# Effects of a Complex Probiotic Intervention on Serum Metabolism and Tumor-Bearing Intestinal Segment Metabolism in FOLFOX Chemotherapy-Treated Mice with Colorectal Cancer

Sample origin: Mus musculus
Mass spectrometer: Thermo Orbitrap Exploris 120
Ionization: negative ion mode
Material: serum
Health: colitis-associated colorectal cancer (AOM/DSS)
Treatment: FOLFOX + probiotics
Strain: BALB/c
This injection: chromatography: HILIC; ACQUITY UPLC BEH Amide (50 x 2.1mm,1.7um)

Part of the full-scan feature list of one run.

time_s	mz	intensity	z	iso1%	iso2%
177	187.041	3.3e4	-	-	-
177	213.012	8.0e5	-	-	-
177	229.007	2.0e5	-	-	-
177	407.130	1.6e5	-	-	-
177	217.082	1.3e5	-	-	-
177	425.123	6.7e4	-	-	-
177	228.986	5.2e4	-	-	-
177	194.905	3.4e4	-	-	-
177	151.026	3.0e4	-	-	-
177	131.071	2.1e4	-	-	-
178	341.083	1.9e6	1	12	2
178	274.060	2.1e5	-	-	-
178	254.014	8.7e4	-	-	-
178	258.082	6.5e4	-	-	-
178	145.061	5.3e4	-	-	-
178	219.977	4.9e4	-	-	-
178	117.068	3.6e4	-	-	-
178	326.091	3.6e4	-	-	-
179	199.037	5.8e5	-	-	-
179	721.890	1.9e5	2	57	-
179	260.022	1.2e5	-	-	-
179	192.033	2.3e4	-	-	-
180	766.925	1.2e6	2	78	-
180	736.914	1.1e6	2	67	-
180	765.917	7.4e5	2	85	-
180	735.907	7.3e5	2	76	-
180	162.939	4.9e5	-	-	-
180	750.894	3.3e5	1	67	-
180	172.957	5.5e4	-	-	-
180	180.066	3.7e5	-	-	-
180	87.020	1.9e5	-	-	-
180	255.071	1.7e5	-	-	-
180	753.918	8.2e4	-	-	-
180	216.027	5.4e4	-	-	-
180	182.988	3.6e4	-	-	-
181	278.087	1.7e6	1	11	-
181	296.134	1.1e6	-	-	-
181	271.105	1.0e6	-	-	-
181	253.092	9.4e5	-	-	-
181	244.058	9.2e5	-	-	-
